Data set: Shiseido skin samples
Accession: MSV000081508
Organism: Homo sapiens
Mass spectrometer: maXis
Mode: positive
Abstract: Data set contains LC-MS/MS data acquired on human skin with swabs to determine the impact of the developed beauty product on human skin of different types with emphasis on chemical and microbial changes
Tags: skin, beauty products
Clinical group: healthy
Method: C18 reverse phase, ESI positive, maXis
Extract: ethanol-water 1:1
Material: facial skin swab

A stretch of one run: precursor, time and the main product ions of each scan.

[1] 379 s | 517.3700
Product m/z|Abundance
517.3730|999
507.4985|226
498.4902|140
303.8784|74
434.2430|66
405.4943|62
490.2204|61
357.2541|59
291.2444|57
509.9955|56
450.3582|53
514.7706|53
358.1902|52
481.2929|49
124.0835|48
499.3159|46
496.5072|46
452.3473|45

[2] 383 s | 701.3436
Product m/z|Abundance
605.4216|999
701.3453|673
606.4241|245
233.0681|101
277.0951|100
607.4331|78
621.3937|64
189.0433|58
577.3604|55
269.1800|53
445.2856|35
533.3341|35
234.0726|32

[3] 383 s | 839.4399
Product m/z|Abundance
839.4408|999
719.4902|108
738.5021|85
739.5115|58
759.5395|34
737.5054|28
720.5001|26
740.4875|19
835.9550|17
835.4016|15
760.5609|15
682.3738|13
451.2238|13
721.5040|12
461.9957|12
675.4680|11
509.7722|11
811.4138|11

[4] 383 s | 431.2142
Product m/z|Abundance
431.2172|999
309.2780|422
429.3791|385
429.3203|315
310.2833|307
380.2390|273
301.1252|173
265.1704|152
371.2451|140
401.2526|135
311.3348|121
392.1954|117
415.3986|116
281.0854|114
254.8726|109
428.3660|106
411.1672|101
289.1507|98

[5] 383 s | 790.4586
Product m/z|Abundance
693.4735|999
694.4807|317
695.4833|67
233.0688|41

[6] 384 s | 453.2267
Product m/z|Abundance
453.2242|999
451.2069|583
433.1884|273
402.2586|246
261.1683|180
389.2609|155
403.2602|145
225.1511|136
251.0816|123
311.1266|116
415.1974|111
450.7249|104
373.2963|100
435.2400|100
402.7598|95
309.2193|92
359.8807|89
189.1654|85

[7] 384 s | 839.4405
Product m/z|Abundance
839.4390|999
719.4935|100
721.4987|75
738.5101|56
737.5046|49
739.5073|47
720.4924|44
457.2195|43
739.5433|36
440.2166|33
392.8582|28
481.2071|28
623.2267|27
526.3414|27
668.7401|26
564.8763|26
361.2136|25
339.2665|25

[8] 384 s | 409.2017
Product m/z|Abundance
392.1683|999
409.2057|984
199.1286|896
358.7438|866
328.8401|770
396.2077|718
319.2172|703
382.0759|703
301.1419|666
109.0638|637
321.1991|599
393.2012|599
89.0608|577
348.3741|570
323.7736|555
351.0993|533
369.1850|488
303.9852|481

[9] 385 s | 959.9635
Product m/z|Abundance
959.9723|999
955.5707|238
451.6660|203
221.1392|196
217.1642|171
930.9818|166
107.0868|150
777.2041|145
495.2190|144
526.9247|134
673.5688|134
696.4660|127
445.2918|118
789.9850|118
448.2144|117
676.4194|110
795.4685|108
877.9816|107

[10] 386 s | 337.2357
Product m/z|Abundance
337.2325|999
287.2872|53
113.1281|39
320.3061|38
319.2727|29
193.1132|26
230.9336|23
248.9771|22
99.9862|22

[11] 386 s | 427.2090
Product m/z|Abundance
427.2075|999
324.3253|497
309.2779|258
142.9372|161
325.3249|83
330.9849|73
322.2262|57
417.1849|54
272.8280|51
302.9343|49
313.1347|48
160.9500|45
425.3344|44
282.2874|42
130.0846|42
380.7419|39
192.8804|38
186.1378|35

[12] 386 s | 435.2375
Product m/z|Abundance
355.2812|999
356.2840|228
433.1890|152
413.1878|150
395.1714|96
357.2967|84
378.1712|75
316.2305|72
431.8708|66
359.2519|65
396.3391|64
264.2665|63
135.1156|61
415.1707|55
229.1545|51
417.2577|51
412.6746|50
416.1780|50

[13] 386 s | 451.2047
Product m/z|Abundance
451.2044|999
355.2794|522
389.2575|386
449.2633|318
433.1901|307
301.2059|252
416.1868|238
331.1985|234
371.4491|229
100.1148|220
297.1916|200
327.2160|200
407.2607|198
273.1692|195
360.2039|193
337.2327|184
393.6996|182
370.2971|179

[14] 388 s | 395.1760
Product m/z|Abundance
395.1754|999
315.2206|495
289.2062|343
377.1694|226
333.2349|218
251.1661|212
253.1826|196
271.1959|162
334.2373|161
351.2400|154
269.1792|137
272.1936|133
307.2175|128
297.2103|90
317.2532|90
316.2207|84
270.1806|71
393.3005|63

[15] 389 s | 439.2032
Product m/z|Abundance
439.1991|999
395.1824|910
421.1948|670
396.1770|511
397.1697|484
279.1847|480
131.0651|417
368.2876|395
222.1817|391
241.1536|386
288.1956|346
193.0361|338
339.3082|320
360.2493|306
301.2345|302
272.2035|298
367.2874|293
415.2087|284

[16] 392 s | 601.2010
Product m/z|Abundance
601.2078|999
413.1911|923
395.1757|689
271.1919|407
415.2536|376
315.2227|334
133.0864|315
599.4131|300
333.2342|294
177.1109|253
381.0920|195
240.1598|173
233.0777|161
416.2501|150
431.2239|145
215.0692|139
434.0432|136
501.3609|134

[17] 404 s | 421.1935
Product m/z|Abundance
180.9895|999
325.2742|415
367.1866|240
293.1190|233
359.2436|233
198.9993|225
237.0518|211
349.1765|187
421.1934|164
405.2313|146
315.2149|137
271.1897|123
162.9808|122
287.1927|117
341.2422|109
311.1304|109
269.1809|80
253.1858|79

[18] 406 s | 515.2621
Product m/z|Abundance
515.2602|999
513.3568|305
399.2831|50
479.3771|36
185.1358|34
249.1397|34
396.9294|31
221.1180|29
381.1822|27
267.1242|27
278.8892|27
259.2022|27
411.3081|26
448.3691|26
497.2437|25
457.2902|25
387.1879|24
418.3185|24

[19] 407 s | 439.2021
Product m/z|Abundance
439.2034|999
421.1903|636
359.2496|351
315.2202|280
289.2021|255
341.2354|252
253.1805|213
360.2496|176
377.2504|159
233.0811|131
421.2410|120
423.2151|120
205.0870|94
271.1922|92
269.1428|88
287.1822|84
307.2126|78
292.1583|77

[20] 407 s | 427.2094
Product m/z|Abundance
427.2096|999
425.2128|254
409.1980|128
347.3195|101
410.1909|75
348.3244|71
329.2411|45
151.0956|44
133.0846|38
324.3354|36
289.1971|35
337.1644|34
311.2950|33
386.7225|33
89.0563|30
87.0578|30
130.0039|29
241.2580|29

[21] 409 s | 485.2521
Product m/z|Abundance
485.2518|999
465.2147|219
365.3025|155
142.9373|99
466.2175|80
385.2627|72
483.2515|68
427.2117|65
271.1950|63
483.3213|47
251.1534|46
403.2809|46
271.2320|42
482.3228|42
366.3072|40
391.1616|40
386.2536|40
408.7312|39

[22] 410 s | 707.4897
Product m/z|Abundance
707.4922|999
465.2241|34
305.2408|12
259.0797|12
483.2419|12
465.1691|11
471.2402|11
301.0885|11
315.2228|11
457.2057|10
253.1833|9
297.2123|9
385.2511|9
485.2401|9
135.1157|9
467.2145|9
579.2546|8
610.4224|8

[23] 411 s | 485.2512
Product m/z|Abundance
485.2511|999
465.2171|318
483.2342|217
365.2998|159
466.2201|118
403.2701|100
366.3039|91
271.1934|78
142.9419|60
272.2020|45
253.1876|42
297.2103|39
385.2583|39
359.2450|38
467.2148|36
307.2176|33
273.1910|30
333.2268|29

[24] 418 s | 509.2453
Product m/z|Abundance
509.2455|999
271.1949|129
447.2987|123
403.2728|104
289.2054|104
429.2878|95
359.2455|88
315.2196|79
269.1763|64
253.1855|57
448.3021|42
430.2895|40
287.1877|28
385.2640|26
413.3276|25
341.2325|25
251.1692|24
333.2288|24

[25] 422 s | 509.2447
Product m/z|Abundance
509.2447|999
447.3008|123
271.1955|114
429.2971|92
403.2769|91
359.2448|89
315.2186|58
289.2075|47
297.2072|43
430.2931|42
269.1806|42
253.1846|40
233.0712|39
333.2310|38
385.2669|36
427.3366|35
287.1898|34
341.2337|30

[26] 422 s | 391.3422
Product m/z|Abundance
195.1229|999
167.0435|511
177.1128|445
177.1916|435
177.1360|425
89.0586|422
377.3136|373
149.0219|320
203.1470|307
107.0656|287
197.2292|277
241.2543|254
215.1291|208
375.8804|204
378.7549|188
380.9041|175
353.2610|162
117.0865|158

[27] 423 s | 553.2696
Product m/z|Abundance
553.2710|999
473.3158|196
315.2203|86
359.2492|73
253.1844|70
447.3016|49
271.1988|46
474.3203|43
297.2132|41
233.0692|38
207.0513|31
509.2428|30
316.2229|29
385.2671|28
333.2329|27
287.1904|23
429.2906|20
270.1802|20

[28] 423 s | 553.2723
Product m/z|Abundance
553.2711|999
473.3143|178
403.2717|80
315.2168|72
271.1960|70
447.2968|59
359.2447|57
289.2060|56
474.3214|55
297.2063|40
287.1880|35
341.2394|33
233.0656|31
251.0820|30
253.1831|29
430.2925|28
429.2814|26
269.1733|25

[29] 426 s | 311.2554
Product m/z|Abundance
311.2542|999
307.0989|61
179.0052|55
292.9139|55
156.0759|48
248.9007|40
243.0464|39
167.1564|35
247.1096|34
309.2444|27
275.7238|11

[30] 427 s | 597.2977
Product m/z|Abundance
597.2976|999
517.3410|182
518.3503|69
403.2709|65
233.0704|62
277.0925|58
271.2003|48
447.2977|46
359.2481|46
473.3140|40
251.0826|34
207.0549|30
341.2346|27
316.2273|23
315.2210|20
253.1845|19
289.1994|19
385.2610|17

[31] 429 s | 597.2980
Product m/z|Abundance
597.2976|999
517.3400|140
473.3158|55
233.0678|46
271.1947|32
518.3409|29
429.2984|28
277.0966|27
253.1843|27
251.0784|25
385.2685|24
189.0416|24
289.2073|23
403.2750|21
359.2388|20
341.2389|19
207.0541|16
315.2119|15

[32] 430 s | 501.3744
Product m/z|Abundance
501.3760|999
499.3716|127
441.2238|27
422.3676|27
433.9659|26
405.3580|26
271.1576|25
177.1089|24
283.1812|21
423.2359|20
171.0493|20
458.9802|20
480.2638|20
405.2837|18
311.1948|18
482.1428|18
486.3530|17
499.1858|17

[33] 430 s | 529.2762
Product m/z|Abundance
529.2752|999
409.3300|122
205.1492|100
527.3715|98
249.1527|96
482.3029|93
329.1969|92
301.1585|90
365.2952|89
307.2996|88
452.4825|88
527.2474|88
383.1030|88
395.4843|85
238.2170|76
370.2430|70
518.9994|68
277.2080|67

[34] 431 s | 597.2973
Product m/z|Abundance
597.2947|999
517.3340|181
473.3112|70
359.2470|65
403.2687|63
233.0684|62
315.2248|58
253.1825|57
518.3400|56
289.2082|47
251.0842|47
271.1956|44
277.0955|43
189.0442|42
429.2990|40
341.2390|37
385.2606|32
447.2991|32

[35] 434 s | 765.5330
Product m/z|Abundance
765.5330|999
762.5861|24
702.4966|11
157.1213|11
391.7590|11
723.9283|10
295.0647|9
641.3295|9
359.2516|9
511.3823|9
541.4196|9
197.1164|9
761.5833|8
482.7504|8
323.9433|8
667.3934|8
211.1348|8
763.9193|8

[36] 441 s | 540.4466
Product m/z|Abundance
523.4265|999
423.3455|848
537.2805|604
538.2703|511
524.4247|433
177.1130|361
397.2650|235
266.9222|233
418.2964|233
301.2009|230
457.3230|230
419.2445|201
311.1917|198
378.2675|196
319.2103|194
485.2570|187
157.0991|182
499.2093|182

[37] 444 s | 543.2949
Product m/z|Abundance
543.2928|999
423.3448|326
424.3427|92
365.2987|58
325.2766|44
485.2534|33
480.4966|30
157.1043|28
123.0435|28
507.4925|26
541.3592|25
456.0997|23
101.0690|21
527.3644|20
249.0872|20
540.3835|20
377.4601|19
366.2635|19

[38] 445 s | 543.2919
Product m/z|Abundance
543.2939|999
423.3462|220
424.3493|134
423.3846|47
365.3047|40
541.4580|25
541.3825|24
123.0408|22
541.3342|21
209.1801|21
161.1342|19
228.0085|18
331.9764|18
540.6694|18
239.2427|18
403.1544|17
275.9493|17
307.2659|16

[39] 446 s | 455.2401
Product m/z|Abundance
455.2401|999
142.9379|324
453.3129|90
123.1172|61
437.1939|59
283.2688|47
143.0675|46
182.1191|41
213.1853|39
269.1120|34
335.0050|32
367.1703|31
350.3143|31
144.9307|30
429.9355|29
161.9543|28
119.0844|26
367.1476|24

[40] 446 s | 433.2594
Product m/z|Abundance
353.3031|999
354.3019|241
335.2885|133
431.2727|99
177.1118|53
414.8719|53
105.0729|52
298.2781|48
274.8807|46
175.1454|45
191.1775|45
397.1826|42
299.2790|41
359.2498|39
410.7462|38
431.3325|34

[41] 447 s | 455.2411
Product m/z|Abundance
455.2411|999
142.9373|233
381.2603|59
335.2956|42
193.0700|38
452.3149|34
133.0902|29
297.1616|28
414.2635|24
107.0978|23
208.1329|23
375.2909|22
417.3441|22
267.1055|21
258.2285|20
271.1471|19
453.2985|19
236.8296|17

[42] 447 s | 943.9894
Product m/z|Abundance
943.9978|999
455.2520|434
773.6833|247
441.3646|151
507.2050|143
497.3770|134
466.1599|131
632.4278|123
423.8770|115
451.0883|115
439.0071|110
233.0656|109
423.3545|109
529.2854|106
535.2408|106
693.3076|106
843.0773|101
424.3532|98

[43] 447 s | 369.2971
Product m/z|Abundance
367.2918|999
225.2202|590
153.0938|574
197.0696|441
325.2082|375
367.2265|364
327.1792|298
335.1872|293
237.0407|276
344.2286|265
367.6903|243
206.1205|160

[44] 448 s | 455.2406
Product m/z|Abundance
455.2427|999
142.9397|230
453.3185|129
363.3015|55
144.0817|48
160.9534|45
177.1274|45
398.3083|44
144.9374|42
121.0634|38
249.1857|38
222.0353|34
285.1006|29
337.2088|29
255.2507|29
317.2055|28
255.0819|28
257.1353|27

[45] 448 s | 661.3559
Product m/z|Abundance
661.3555|999
541.4016|176
542.4055|55
659.3515|24
167.1072|23
559.0115|23
325.2689|21
389.2982|21
367.2881|20
369.2517|20
275.2010|20
581.4044|19
525.3409|19
236.9056|18
659.2897|18
99.0638|17
239.0989|17
213.1790|16

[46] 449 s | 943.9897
Product m/z|Abundance
943.9917|999
455.2387|132
198.1281|91
473.3153|81
547.2808|71
768.9821|67
233.1831|64
598.2826|63
401.2848|63
304.9117|62
309.2870|62
417.3203|60
500.9907|60
668.8617|60
639.4527|59
578.8495|58
201.0769|57
361.7914|55

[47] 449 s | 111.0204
Product m/z|Abundance
99.5109|999
99.5295|218
108.5175|210
99.0324|97

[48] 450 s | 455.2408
Product m/z|Abundance
455.2379|999
453.3188|374
142.9364|183
453.3562|124
436.1577|89
118.0963|86
225.1046|86
451.1946|80
301.2650|78
288.2390|77
144.9353|71
199.0990|70
135.0810|67
333.2295|62
437.3262|53
233.0847|40
310.0769|35
293.2083|33

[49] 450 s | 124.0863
Product m/z|Abundance
124.0859|999
124.0353|161

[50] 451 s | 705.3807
Product m/z|Abundance
705.3807|999
585.4343|114
625.4297|37
586.4412|33
283.2479|24
285.2881|21
283.1224|19
485.2562|19
198.1490|18
630.4166|16
692.0192|16
261.1676|15
245.0844|14
541.3892|14
404.2444|14
125.0897|14
537.2084|13
345.2198|13

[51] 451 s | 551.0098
Product m/z|Abundance
471.3599|999
539.2939|175
95.0835|167
386.9982|159
537.0046|152
275.1612|142
453.9529|127
246.9262|124
537.9828|121
309.1100|117
529.0974|117
549.3417|117
311.2917|112
157.1259|109
322.8633|101
549.3121|98
411.2672|91
548.4337|91

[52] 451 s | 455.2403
Product m/z|Abundance
455.2392|999
453.3160|432
297.2377|172
133.1006|164
187.0990|139
412.2606|134
160.9455|128
336.1565|128
395.1183|121
364.3643|120
151.1173|118
224.1001|117
325.2052|112
427.1450|107
142.9407|102
298.2776|102
356.8937|102
408.8468|91

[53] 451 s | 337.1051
Product m/z|Abundance
335.2212|999
101.0660|887
212.9675|463
157.1212|416

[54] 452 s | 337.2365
Product m/z|Abundance
337.2355|999
235.1392|306
109.1138|203
310.8692|174
303.7413|165
198.2196|142
335.2946|126
331.2013|114
283.0658|98
334.1098|87

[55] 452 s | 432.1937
Product m/z|Abundance
432.1946|999
353.2986|701
286.0346|248
111.1160|239
217.1135|235
266.0800|235
269.0270|229
267.0457|222
132.9852|204
410.6515|204
219.1234|193
358.2000|180
416.4631|180
429.2973|176
172.0512|170
178.9838|164
361.2592|160
317.2019|157

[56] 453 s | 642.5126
Product m/z|Abundance
642.5119|999
283.1690|199
227.2376|192
454.3358|189
359.2374|179
625.4718|179
563.2452|168
234.1763|161
472.3537|155
573.2948|155
516.8445|147
575.3108|144
179.1491|142
616.1834|142
640.8966|142
127.1468|140
442.9858|139
151.0824|136

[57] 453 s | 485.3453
Product m/z|Abundance
485.3413|999
483.3733|259
151.1143|126
210.1141|123
133.0788|102
209.1202|100
213.2175|97
173.0924|94
303.2196|89
406.3607|87
197.2372|85
333.2062|84
469.1945|84
330.8464|83
186.1123|81
179.1766|77
483.3304|71
213.1050|70

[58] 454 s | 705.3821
Product m/z|Abundance
705.3821|999
585.4371|162
703.4398|60
601.4360|54
275.1469|53
471.2373|51
664.5322|50
221.1405|49
598.2162|46
567.2967|45
239.0522|43
333.2152|41
276.1922|41
451.9795|38
353.1724|37
603.4088|36
655.6241|36
311.2144|34

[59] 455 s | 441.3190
Product m/z|Abundance
441.3215|999
215.1643|116
177.1729|113
417.0023|112
401.2024|87
423.3926|86
439.3383|80
123.1129|74
189.1124|70
239.1362|68
324.8729|68
262.1210|67
421.3467|65
163.9021|64
320.9023|60
347.3138|57
237.1708|55
241.1931|51

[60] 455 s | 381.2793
Product m/z|Abundance
381.2765|999
340.8442|145
265.1581|124
331.3086|95
379.2843|81
353.9527|68
346.7936|60
379.3314|60
293.1798|57
